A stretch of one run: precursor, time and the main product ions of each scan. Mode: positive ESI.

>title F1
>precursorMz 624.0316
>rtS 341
m/z,Abund
393.9688,3
455.9849,2
475.9919,3
477.9872,5
540.0045,12
558.0168,4
622.0291,100
624.0320,2

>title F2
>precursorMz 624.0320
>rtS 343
m/z,Abund
331.9534,2
393.9691,3
413.9741,2
455.9845,3
475.9922,4
477.9882,5
540.0048,11
558.0153,4
622.0288,100
624.0300,3

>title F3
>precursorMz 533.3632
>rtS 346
m/z,Abund
106.0482,2
112.0549,3
136.0626,3
138.9194,2
147.1178,3
149.0939,2
151.0859,3
176.9913,3
180.1084,2
181.0273,3
184.0714,4
195.0022,8
226.1230,2
229.9682,2
233.9553,3
240.0941,3
264.1018,3
269.0425,3
285.7985,2
321.1986,3
337.2690,4
338.2686,3
373.3392,2
431.3996,3
473.1946,3
513.2592,4
531.2665,11
533.3639,100

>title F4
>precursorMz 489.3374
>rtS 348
m/z,Abund
78.9637,7
98.9869,6
110.0711,6
118.0831,10
155.0132,18
165.1675,7
176.0210,6
184.0728,6
185.0098,6
222.9598,6
229.0422,10
231.0758,7
238.9721,6
245.2154,6
256.8708,7
259.0577,6
268.9728,6
276.0175,6
287.2083,7
315.1315,9
315.8771,6
331.2230,6
337.2702,7
387.0669,6
398.8046,7
407.7981,6
420.1736,6
489.3374,100

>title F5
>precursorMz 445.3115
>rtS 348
m/z,Abund
97.1150,6
105.0679,5
109.0994,4
119.0844,6
125.0978,4
133.0644,5
133.9694,5
155.1120,6
162.9854,5
169.0242,5
170.0310,6
175.0184,6
175.1597,4
190.0153,4
195.0044,5
196.0690,5
197.9550,5
211.0318,5
268.1324,5
272.2885,5
273.0796,5
287.1140,6
290.0686,5
315.1329,6
316.1315,6
321.2805,5
390.8342,5
445.3116,100

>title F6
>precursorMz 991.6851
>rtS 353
m/z,Abund
104.1084,27
184.0764,44
185.0781,3
258.1125,2
478.3340,13
479.3364,3
496.3479,100
497.0764,3
497.3491,64
498.3505,9
510.3592,3
599.4448,3
991.6831,27

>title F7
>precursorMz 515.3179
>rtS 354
m/z,Abund
104.1079,54
146.9831,24
162.9476,4
180.9584,4
184.0747,5
240.1015,4
313.2766,24
314.2791,3
415.2264,4
449.2013,2
459.2526,100
460.2561,12
478.2628,2
478.3317,12
479.3352,3
485.7789,3
515.3204,2

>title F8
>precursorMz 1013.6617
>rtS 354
m/z,Abund
104.1077,38
105.1114,3
184.0752,5
459.2518,36
460.2538,9
478.3340,2
496.3439,17
497.3462,3
510.3606,5
515.3163,3
518.3259,100
519.3292,27
520.3325,5
1011.1579,3
1013.6603,14

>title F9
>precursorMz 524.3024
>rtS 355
m/z,Abund
104.1075,41
124.9999,15
163.0159,8
181.0267,6
184.0742,100
185.0786,10
211.0327,17
220.0404,27
240.1004,14
251.9536,7
254.9571,7
256.0063,9
258.0085,7
273.0080,7
282.0137,14
300.0210,7
311.0231,9
313.2756,9
339.2890,14
352.9724,9
375.9997,7
419.2565,9
478.3318,49
479.3355,15
496.2354,12
496.3409,14
511.2386,10
512.2424,8

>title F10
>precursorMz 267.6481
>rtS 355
m/z,Abund
97.9678,17
98.9852,50
104.1074,31
107.0893,18
112.9927,42
118.9203,53
124.9991,56
130.0241,18
131.0011,23
135.9292,18
136.9313,64
148.0192,20
154.9414,21
162.9480,58
163.0120,22
163.9785,17
172.9492,17
174.9900,19
178.0482,20
180.9572,27
181.9651,44
184.0722,100
189.1054,20
195.9424,23
198.9698,17
210.9653,21
213.9617,26
236.9950,19

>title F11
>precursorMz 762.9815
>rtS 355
m/z,Abund
104.1075,26
124.9981,4
140.0744,4
184.0745,100
184.1103,7
185.0774,9
198.0824,3
206.0388,3
232.1333,3
240.1028,3
284.0023,4
385.2534,3
395.0177,3
411.0912,3
421.0614,3
424.7239,3
437.1971,3
459.2474,8
460.2394,4
478.3282,6
496.3362,7
497.3468,4
515.3148,10
515.8344,4
518.3201,8
541.1295,3
550.2570,3
760.5867,5

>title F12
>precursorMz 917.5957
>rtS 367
m/z,Abund
104.1058,2
142.0268,2
155.0095,6
173.0198,2
198.0510,4
216.0624,9
265.2522,2
266.2828,15
267.2876,3
284.2953,13
285.2997,3
308.2931,9
339.2887,100
340.2922,26
341.2928,6
364.2578,5
419.2545,10
420.2866,10
438.2961,75
439.2995,13
462.2960,28
463.2986,7
480.3069,92
481.3100,20
482.3131,4
482.3577,5

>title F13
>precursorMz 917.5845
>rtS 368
m/z,Abund
104.1052,21
155.0067,8
184.0700,27
216.0611,11
266.2812,16
284.2928,12
285.2952,8
308.2853,10
339.2850,99
340.2860,26
419.2502,13
419.3177,7
420.2788,14
438.2890,49
439.2962,20
443.2595,7
462.2893,17
463.2961,10
480.3024,100
481.3087,22
482.3131,13
497.1705,7
504.3349,8
518.3274,7
518.7266,7
522.3469,35
544.3209,22
545.3348,7

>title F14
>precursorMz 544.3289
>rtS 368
m/z,Abund
104.1051,25
105.1096,2
146.9794,18
184.0705,11
339.2837,17
340.2874,3
441.2314,5
475.2045,3
485.2572,100
486.2599,24
487.2632,6
504.3380,4
541.8198,2
544.3286,23

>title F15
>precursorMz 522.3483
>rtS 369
m/z,Abund
104.1053,35
124.9974,13
166.0592,3
184.0715,100
185.0728,10
258.1051,5
339.2823,7
504.3329,8
505.3366,2
522.3458,24

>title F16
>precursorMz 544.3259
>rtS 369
m/z,Abund
104.1046,25
146.9780,20
184.0686,4
339.2812,16
340.2862,4
441.2280,2
475.2016,2
485.2531,100
486.2564,22
487.2569,5
504.3311,4
544.3254,18

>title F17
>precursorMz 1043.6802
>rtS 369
m/z,Abund
104.1047,12
184.0698,21
504.3329,4
522.3454,100
523.3473,28
524.3490,4
1043.6798,12

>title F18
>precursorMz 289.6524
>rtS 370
m/z,Abund
102.0901,17
104.1042,19
124.9972,47
130.9962,10
149.0018,10
170.9108,12
178.9148,13
181.0220,19
184.0686,100
196.9264,31
199.9330,31
206.9210,36
211.9266,12
214.9348,35
237.9873,57
238.9890,10
239.9975,14
240.0937,33
252.9492,31
255.0612,10
255.9968,70
257.0061,11
258.0032,12
259.0063,19
269.0017,14
270.9624,17
272.9873,12
274.0045,14

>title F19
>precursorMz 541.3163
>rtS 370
m/z,Abund
104.1045,35
146.9786,18
162.9415,2
184.0685,6
321.2034,2
339.2120,3
339.2816,17
340.2872,4
441.2258,3
475.2008,5
485.2527,100
486.2549,9
504.2632,2
504.3331,10
505.3366,2
511.7793,3
512.2806,2
541.3163,4

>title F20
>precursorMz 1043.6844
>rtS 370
m/z,Abund
104.1053,16
184.0707,27
504.3355,7
522.3477,100
523.3492,36
524.3506,5
1043.6835,13

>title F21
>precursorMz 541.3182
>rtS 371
m/z,Abund
104.1050,33
146.9780,22
162.9419,3
184.0683,5
339.2109,3
339.2825,20
340.2827,3
441.2286,3
475.2036,3
485.2544,100
486.2581,9
504.3350,7
505.3381,3
541.3174,3

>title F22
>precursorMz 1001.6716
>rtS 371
m/z,Abund
104.1047,19
184.0700,21
240.0931,3
480.3349,75
481.3393,15
482.3430,3
504.3331,8
505.3360,2
522.3442,100
523.3491,25
524.3508,6
1001.6687,10

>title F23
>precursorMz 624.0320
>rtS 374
m/z,Abund
393.9703,3
413.9758,2
415.9709,2
455.9864,3
475.9921,3
477.9877,5
540.0049,12
558.0142,4
622.0291,100
624.0325,3

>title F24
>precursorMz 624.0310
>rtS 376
m/z,Abund
331.9539,2
393.9694,3
413.9753,2
415.9716,2
455.9858,3
475.9915,3
477.9869,6
540.0046,12
558.0151,5
622.0286,100
624.0312,2

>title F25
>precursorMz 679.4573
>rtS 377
m/z,Abund
104.1064,8
105.0292,3
109.0641,3
146.0947,3
151.0151,3
166.0782,3
167.0891,3
177.1119,3
184.0721,6
187.1057,3
248.0437,3
283.0364,3
296.0303,3
303.1902,3
391.1371,3
407.1830,5
408.1837,3
430.1497,3
435.3060,3
454.1898,3
478.3312,3
481.2309,3
495.2061,3
516.8874,3
591.8975,3
672.4767,3
676.9222,4
679.4572,100

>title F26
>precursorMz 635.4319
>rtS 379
m/z,Abund
101.0644,2
105.1107,2
133.0864,2
154.9066,3
166.0834,2
173.1295,2
184.0739,3
201.1223,2
264.0082,3
264.0728,3
265.8200,3
277.9662,3
312.0557,4
313.1628,2
325.1795,3
326.2090,3
362.1178,3
380.3272,3
383.0417,2
403.4506,2
420.2308,2
430.1621,3
457.1982,2
474.5607,2
522.6653,3
557.8388,3
606.2786,2
635.4308,100

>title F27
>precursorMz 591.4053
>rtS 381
m/z,Abund
104.1070,6
119.0889,4
133.0828,4
184.0719,8
194.0812,5
210.8903,4
214.9469,4
236.9444,4
254.1320,5
268.0019,5
270.0268,4
282.0109,8
294.8276,4
326.0654,4
395.1017,5
398.4118,4
425.1307,4
427.0838,5
435.2810,4
437.2344,4
461.0698,4
477.9964,5
516.7924,5
519.2761,4
570.7814,4
571.2231,4
577.1245,4
591.4071,100

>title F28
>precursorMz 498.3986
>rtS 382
m/z,Abund
51.9775,6
89.0582,8
98.9830,6
104.1060,21
121.0995,6
124.9979,17
133.0848,17
137.0985,5
140.1475,5
152.0206,7
157.9646,6
167.0556,6
173.1530,5
177.1134,9
184.0721,100
186.0827,6
215.0821,6
219.1359,6
221.1406,9
269.1325,6
292.2982,6
298.9890,7
314.1167,6
340.2910,6
381.0640,6
409.0073,6
496.3353,12
496.3720,11

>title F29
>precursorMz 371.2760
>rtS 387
m/z,Abund
119.0867,20
131.0838,13
133.0851,12
137.1329,14
144.9890,11
155.0131,17
167.9353,12
191.9161,11
196.0038,12
196.9885,14
210.8758,12
211.8902,13
226.0542,12
235.8623,11
241.9239,11
243.0506,11
251.1262,12
254.8707,11
254.9220,15
273.0171,12
279.1204,13
287.0330,13
288.9896,14
299.9968,11
306.8002,11
331.9540,12
354.2364,11
371.2758,100

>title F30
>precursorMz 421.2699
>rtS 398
m/z,Abund
95.0846,8
113.0002,18
137.9752,13
142.0655,11
155.0328,10
155.0674,9
169.0264,10
171.0634,9
176.0025,11
180.9978,9
192.9585,9
201.0180,8
210.9827,8
219.1336,19
235.1640,12
269.8635,9
273.8751,9
280.2009,9
289.1113,10
302.1077,9
308.9034,9
313.2436,9
313.2729,19
334.8640,9
339.2188,9
419.1813,100
419.2745,66
419.3429,9

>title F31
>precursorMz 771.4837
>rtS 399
m/z,Abund
98.0851,2
177.1145,2
184.0739,7
195.1182,2
235.1639,2
247.1210,2
249.2535,2
262.0320,2
274.0758,2
319.2315,2
336.2695,2
341.1753,3
369.2065,2
427.2111,2
452.2007,2
465.3692,3
469.3613,2
532.0272,2
558.6464,2
591.1587,2
622.0217,4
639.0015,2
639.4206,3
649.1411,2
685.9610,2
734.9841,2
769.9660,2
771.4812,100

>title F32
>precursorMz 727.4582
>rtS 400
m/z,Abund
133.0841,1
134.0913,2
136.0874,2
146.0994,2
184.0717,2
208.1368,2
227.1165,2
257.1130,2
287.9499,1
292.2370,2
310.8734,2
322.0541,2
337.2698,2
341.3039,2
393.9330,2
455.1665,2
459.8839,2
532.8712,2
553.6447,2
581.1042,2
602.8522,2
622.0225,2
622.4432,2
637.4297,2
641.3466,2
718.3254,2
725.1662,2
727.4567,100

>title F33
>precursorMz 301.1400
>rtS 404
m/z,Abund
112.9911,4
118.9193,14
121.0142,4
130.1524,4
136.9305,35
141.0785,5
147.1173,4
149.1315,5
154.9404,18
158.1911,10
159.1928,11
172.9488,5
186.2244,5
187.9386,7
189.8622,11
192.9170,4
192.9570,20
207.8739,7
207.9218,4
210.9667,16
215.9283,5
215.9529,4
228.9384,7
228.9763,10
247.9465,4
298.3452,13
299.3493,100
301.1363,8

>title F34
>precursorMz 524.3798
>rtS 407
m/z,Abund
104.1083,27
125.0012,9
166.0646,2
184.0767,100
185.0785,7
258.1130,4
341.3085,6
506.3654,5
524.3780,18

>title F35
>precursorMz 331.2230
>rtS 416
m/z,Abund
63.0840,9
91.0537,15
92.0568,11
119.0823,10
136.1082,7
145.9647,7
151.1443,7
158.9327,8
159.9593,7
167.9533,8
184.0969,10
195.0486,8
201.8839,8
210.9276,8
212.2374,8
223.1199,7
236.0092,16
237.9886,12
240.2675,100
241.2706,29
248.0747,7
249.0479,9
254.0683,9
267.8379,10
269.0508,7
272.9907,7
329.1303,7
331.2241,35

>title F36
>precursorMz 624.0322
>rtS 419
m/z,Abund
393.9690,4
413.9744,2
455.9871,3
475.9926,4
477.9872,6
540.0039,12
541.0074,2
558.0145,5
622.0286,100
624.0309,3

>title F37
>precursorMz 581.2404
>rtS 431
m/z,Abund
102.0699,8
163.0183,7
185.0421,8
187.1464,16
189.1651,9
202.1411,7
215.1415,13
217.1534,10
223.2091,7
225.0452,8
231.0748,13
236.1707,7
250.0448,7
259.9766,7
260.1644,16
265.0943,7
293.1574,10
314.9238,7
347.1814,10
359.1824,11
393.0830,57
393.3335,13
394.1236,9
405.0809,8
466.2319,9
525.1797,28
526.1774,16
581.2403,100

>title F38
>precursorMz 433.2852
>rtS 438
m/z,Abund
90.9667,7
98.9928,8
128.9894,7
142.0587,9
167.9972,8
169.0244,18
199.0276,9
208.0250,7
211.2021,7
240.0201,7
241.9146,7
241.9734,7
251.8902,6
256.8198,7
265.2509,9
267.0982,10
275.0672,12
294.6842,7
327.1609,7
332.1269,7
333.1529,8
377.9467,7
389.2482,9
391.1887,11
392.1843,9
409.1934,10
431.2564,8
433.2914,100

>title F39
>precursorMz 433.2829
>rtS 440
m/z,Abund
93.0679,11
112.9959,16
149.1351,13
153.0861,11
155.0072,14
160.9691,13
161.0095,12
168.0049,11
169.0229,17
173.9961,11
181.0780,11
185.0070,13
185.0800,13
206.0229,13
208.9664,11
225.0213,12
239.1770,13
247.2365,16
251.0769,12
289.0910,12
302.7990,13
321.2416,16
327.1285,12
328.1432,13
339.2466,11
369.2599,11
373.8077,11
433.2892,100

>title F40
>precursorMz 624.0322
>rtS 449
m/z,Abund
331.9544,2
393.9695,4
415.9714,2
455.9865,3
475.9926,4
477.9870,6
540.0045,13
558.0148,5
622.0284,100
624.0332,2

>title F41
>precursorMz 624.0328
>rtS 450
m/z,Abund
331.9523,2
393.9697,4
413.9747,3
415.9722,2
455.9847,4
475.9922,4
477.9887,5
540.0045,15
541.0075,2
558.0153,5
622.0289,100
624.0303,2

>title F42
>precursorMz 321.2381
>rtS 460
m/z,Abund
109.0994,21
129.0707,19
136.0411,22
136.9422,19
137.0934,18
148.1198,22
186.2210,100
194.0591,17
197.9691,16
201.8559,18
203.1146,19
204.9544,18
207.0314,20
211.1473,16
211.8990,24
215.0588,21
228.9115,17
234.2960,29
237.9920,18
240.9696,17
241.0036,23
248.8771,21
251.9546,21
262.1543,20
290.1213,20
297.8491,16
309.7460,22
319.1677,20

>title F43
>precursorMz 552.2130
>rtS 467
m/z,Abund
184.0722,17
184.9292,12
186.9315,10
202.9377,11
209.9214,15
209.9389,13
211.9147,44
212.9228,22
224.9785,9
227.9451,15
228.9447,12
229.9268,80
230.9337,8
239.9454,21
242.9523,12
244.9542,14
245.9528,8
247.9384,54
248.9366,9
255.9373,17
257.9558,24
258.9648,8
260.9759,9
283.9644,14
285.9528,100
286.0080,9
370.3345,9
450.1866,9

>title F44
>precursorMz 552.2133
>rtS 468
m/z,Abund
184.9318,19
185.9382,22
188.0125,14
198.0396,18
199.9357,22
209.9365,20
211.9145,65
212.9227,31
226.9397,13
228.9513,13
229.9263,76
230.9318,20
239.9456,23
240.9529,14
242.9593,19
244.9572,14
247.9389,44
248.9377,14
255.9421,16
257.9581,29
258.9497,15
260.9651,14
262.9618,14
273.9521,13
282.1354,13
283.9604,15
285.9525,100
287.9572,14

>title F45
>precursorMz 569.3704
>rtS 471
m/z,Abund
95.0865,25
115.9584,36
128.9645,42
129.9710,78
141.9702,25
142.0052,36
159.9820,37
163.0158,32
170.0020,38
174.9992,41
184.0190,49
187.0023,25
188.0130,75
202.0269,29
226.0652,46
240.0782,44
242.9545,25
267.1566,25
282.1271,98
283.1329,76
319.1553,100
337.1683,46
343.2158,31
360.1780,35
478.0047,26
513.2869,26
531.2505,28
546.3551,35

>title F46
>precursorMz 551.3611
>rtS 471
m/z,Abund
113.9752,61
115.9533,22
127.9900,41
128.9631,23
129.9695,31
131.9848,23
141.9702,40
142.0068,46
155.9872,36
159.9816,27
170.0004,68
184.0173,95
188.0139,91
198.0310,27
202.0283,29
209.9340,25
211.9156,36
229.9283,23
260.9679,31
282.1258,100
283.1335,47
284.1407,44
285.9498,48
301.1449,95
319.1549,46
320.1561,32
337.1661,22
383.1864,28

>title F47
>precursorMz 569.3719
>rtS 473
m/z,Abund
113.9728,16
123.0453,16
129.1361,19
157.9695,14
170.0032,19
198.0320,15
200.9474,25
212.0533,16
216.0480,16
227.0894,15
258.1082,15
282.1272,100
283.1391,20
284.1402,16
299.9624,15
302.1421,15
318.1455,15
319.1525,20
332.0326,16
337.1618,28
341.3073,16
360.1729,15
379.0526,18
405.9816,16
406.9915,18
490.5588,15
499.0215,15
499.2480,16

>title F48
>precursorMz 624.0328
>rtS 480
m/z,Abund
331.9521,2
393.9698,3
455.9864,3
475.9916,3
477.9881,5
540.0049,13
558.0150,4
622.0284,100
624.0302,3

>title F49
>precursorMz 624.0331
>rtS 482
m/z,Abund
393.9700,3
413.9748,2
415.9718,2
455.9851,3
475.9912,3
477.9872,5
540.0049,12
558.0148,4
622.0286,100
624.0315,2

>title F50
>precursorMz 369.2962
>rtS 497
m/z,Abund
95.0904,13
97.9651,11
123.9997,11
126.9768,11
128.9623,10
149.9981,11
165.0219,12
174.9899,12
175.9973,11
181.0567,11
203.0409,10
228.9715,11
230.1371,11
231.0637,11
239.1832,12
240.8770,11
247.9372,18
266.1278,11
281.1853,12
282.8624,11
299.1915,21
304.1669,11
306.8073,13
310.9856,12
311.7783,12
317.2023,14
325.2081,13
369.2964,100

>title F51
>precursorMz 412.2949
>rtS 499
m/z,Abund
98.9769,8
149.0574,8
154.0444,7
155.9859,8
163.0098,7
165.1266,8
167.9895,8
176.0236,7
188.0207,7
189.9961,10
210.0741,8
210.9596,8
212.9767,8
217.0836,7
224.0504,8
226.9577,8
238.0727,11
249.0966,8
256.0845,7
267.8785,7
277.8832,7
281.1200,9
294.1454,10
295.2373,8
336.1684,8
339.2223,10
376.3199,100
377.3196,17

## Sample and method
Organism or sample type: Homo sapiens
Instrument: maXis
Study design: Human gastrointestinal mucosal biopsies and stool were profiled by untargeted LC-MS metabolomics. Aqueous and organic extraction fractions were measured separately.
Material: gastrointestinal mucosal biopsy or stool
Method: organic extract, maXis
Project: Human dataset
Tags: Human, Gastrointestinal tract
MassIVE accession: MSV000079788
